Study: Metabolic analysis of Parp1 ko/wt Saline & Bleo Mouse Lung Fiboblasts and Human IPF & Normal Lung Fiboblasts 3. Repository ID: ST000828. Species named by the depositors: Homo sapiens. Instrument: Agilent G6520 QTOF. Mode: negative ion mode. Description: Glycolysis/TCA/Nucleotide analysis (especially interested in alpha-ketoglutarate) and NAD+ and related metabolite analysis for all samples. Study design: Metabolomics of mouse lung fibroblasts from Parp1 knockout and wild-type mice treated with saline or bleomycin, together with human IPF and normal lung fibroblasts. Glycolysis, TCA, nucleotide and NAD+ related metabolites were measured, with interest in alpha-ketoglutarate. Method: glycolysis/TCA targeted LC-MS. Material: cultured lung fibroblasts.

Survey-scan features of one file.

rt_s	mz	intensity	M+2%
133	815.573	1.5e3	-
133	358.296	1.4e3	-
133	285.042	1.4e3	-
133	147.029	1.4e3	-
133	552.505	1.3e3	-
133	282.995	1.2e3	-
133	424.069	1.2e3	-
133	823.587	1.1e3	-
133	445.361	1.1e3	-
133	441.299	1.0e3	-
133	616.557	9.8e2	-
133	298.273	9.5e2	-
133	423.131	9.2e2	-
133	851.603	8.3e2	-
133	591.545	7.9e2	-
134	174.016	3.0e3	-
134	599.522	2.8e3	-
134	221.048	2.5e3	-
134	671.469	2.0e3	-
134	327.231	1.8e3	-
134	541.367	1.4e3	-
134	225.161	1.1e3	-
134	539.516	1.1e3	-
134	167.155	8.1e2	-
134	309.271	7.9e2	-
134	383.221	7.4e2	-
135	284.266	2.6e3	-
135	649.629	2.4e3	-
135	304.236	2.0e3	-
135	664.618	1.9e3	-
135	643.568	1.1e3	-
135	415.091	1.1e3	-
135	445.084	1.1e3	-
135	696.604	9.8e2	-
135	386.326	9.5e2	-
136	810.671	1.7e3	-
136	665.598	9.8e2	-
136	581.358	9.4e2	-
136	786.603	7.7e2	-
137	474.220	2.1e3	-
137	464.310	1.2e3	-
137	689.535	1.2e3	-
137	179.054	1.2e3	-
137	267.058	1.1e3	-
137	655.117	1.1e3	-
137	443.249	9.2e2	-
138	375.045	1.3e3	-
138	211.097	1.2e3	-
138	505.047	1.0e3	-
138	361.056	9.8e2	-
138	721.493	9.1e2	-
138	531.313	8.5e2	-
138	713.553	7.1e2	-
139	267.112	1.8e3	-
139	719.536	1.2e3	-
139	720.637	1.0e3	-
139	626.344	8.5e2	-
140	301.040	1.6e3	-
140	360.060	1.3e3	-
140	205.159	1.2e3	-
140	118.966	9.5e2	-
141	193.070	3.0e3	-
141	405.228	1.8e3	-
141	579.344	9.4e2	-
141	261.060	8.0e2	-
142	229.083	1.3e3	-
143	221.154	9.9e2	-
145	668.575	2.8e3	67
145	449.173	1.6e3	-
145	590.491	1.5e3	-
145	577.344	9.9e2	-
145	451.169	7.5e2	-
146	677.489	2.8e3	-
146	425.069	2.5e3	26
146	602.502	2.3e3	-
146	365.246	2.0e3	-
146	393.263	1.7e3	-
146	948.198	9.4e2	-
146	367.237	9.0e2	-
146	661.496	8.7e2	-
146	620.491	7.6e2	-
146	705.100	7.5e2	-
146	801.153	7.0e2	-
147	423.133	2.7e3	-
147	229.048	2.7e3	-
147	415.254	2.3e3	-
147	134.894	1.7e3	-
147	441.268	9.9e2	-
147	849.644	7.9e2	-
147	779.121	7.4e2	-
147	706.522	7.2e2	-
148	501.086	2.8e3	-
148	150.933	2.0e3	-
148	424.076	2.0e3	-
148	349.052	1.6e3	-
148	393.267	1.6e3	-
148	700.597	1.5e3	-
148	558.463	1.3e3	-
148	439.258	1.2e3	-
148	978.976	1.1e3	-
